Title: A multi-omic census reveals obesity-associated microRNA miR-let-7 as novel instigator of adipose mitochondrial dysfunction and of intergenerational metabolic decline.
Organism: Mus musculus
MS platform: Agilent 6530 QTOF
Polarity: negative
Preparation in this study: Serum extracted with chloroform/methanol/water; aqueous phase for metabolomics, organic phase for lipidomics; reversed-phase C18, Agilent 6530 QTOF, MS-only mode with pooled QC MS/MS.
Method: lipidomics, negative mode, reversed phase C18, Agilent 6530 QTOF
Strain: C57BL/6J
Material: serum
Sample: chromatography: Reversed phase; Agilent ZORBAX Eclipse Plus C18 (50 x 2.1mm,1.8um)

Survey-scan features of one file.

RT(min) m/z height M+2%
8.68 731.009 1.1e3 -
8.69 101.017 1.5e3 -
8.69 195.084 1.3e3 -
8.69 238.995 1.3e3 -
8.69 712.663 1.2e3 -
8.69 150.999 1.2e3 -
8.69 356.967 1.1e3 -
8.70 780.706 1.8e3 -
8.70 221.000 1.6e3 -
8.70 182.989 1.1e3 -
8.71 181.070 1.2e3 -
8.71 423.125 1.2e3 -
8.71 713.641 1.1e3 -
8.72 219.006 1.6e3 -
8.72 403.117 1.3e3 -
8.73 730.644 1.5e3 -
8.73 699.622 1.3e3 -
8.73 776.632 1.2e3 -
8.73 134.045 1.1e3 -
8.74 440.999 1.7e3 -
8.74 225.018 1.6e3 -
8.74 698.621 1.6e3 -
8.74 694.666 2.3e3 -
8.74 448.997 2.0e3 -
8.74 692.653 1.8e3 -
8.74 757.666 1.2e3 -
8.74 389.027 1.1e3 -
8.74 212.098 1.1e3 -
8.75 808.664 2.0e3 -
8.75 101.002 1.9e3 -
8.75 352.212 1.2e3 -
8.75 307.027 1.1e3 -
8.76 282.251 1.6e3 -
8.76 580.393 1.1e3 -
8.78 217.121 2.6e3 -
8.78 253.031 1.9e3 -
8.79 220.998 1.8e3 -
8.79 240.097 1.2e3 -
8.79 744.992 1.1e3 -
8.80 415.305 1.3e3 -
8.80 389.021 1.2e3 -
8.80 364.974 1.1e3 -
8.81 358.993 2.4e3 -
8.81 485.006 1.7e3 -
8.81 181.072 1.2e3 -
8.81 311.168 1.1e3 -
8.81 487.300 1.1e3 -
8.82 219.003 1.4e3 -
8.82 560.992 1.1e3 -
8.83 238.999 1.1e3 -
8.84 341.109 2.3e3 -
8.84 101.001 2.1e3 -
8.85 225.016 1.4e3 -
8.86 358.998 2.3e3 -
8.86 353.203 1.5e3 -
8.87 240.976 1.3e3 -
8.87 202.985 1.3e3 -
8.87 430.155 1.1e3 -
8.88 159.076 1.8e3 -
8.88 219.004 1.7e3 -
8.89 283.030 2.6e3 -
8.89 202.030 1.4e3 -
8.89 142.113 1.1e3 -
8.89 499.032 1.2e3 -
8.89 282.973 1.1e3 -
8.90 138.019 1.5e3 -
8.91 197.047 2.2e3 -
8.91 155.029 1.2e3 -
8.91 389.999 1.1e3 -
8.92 155.000 2.2e3 -
8.92 449.000 2.1e3 -
8.92 121.034 1.2e3 -
8.94 423.134 1.4e3 -
8.94 159.110 1.2e3 -
8.94 389.024 1.0e3 -
8.95 366.999 1.6e3 -
8.95 203.025 1.5e3 -
8.95 852.690 1.2e3 -
8.97 179.058 1.5e3 -
8.97 826.996 1.1e3 -
8.97 706.669 1.0e3 -
8.98 774.674 1.2e3 -
8.98 690.994 1.2e3 -
8.98 401.135 1.1e3 -
9.00 301.008 1.4e3 -
9.00 337.226 1.2e3 -
9.00 725.680 1.2e3 -
9.01 101.002 2.2e3 -
9.02 708.673 1.4e3 -
9.03 447.028 1.9e3 -
9.03 768.706 1.5e3 -
9.03 340.123 1.3e3 -
9.03 240.980 1.2e3 -
9.03 181.069 1.2e3 -
9.03 381.227 1.1e3 -
9.03 613.003 2.0e3 -
9.04 288.014 1.5e3 -
9.04 198.974 1.3e3 -
9.04 744.997 1.1e3 -
9.05 159.077 1.8e3 -
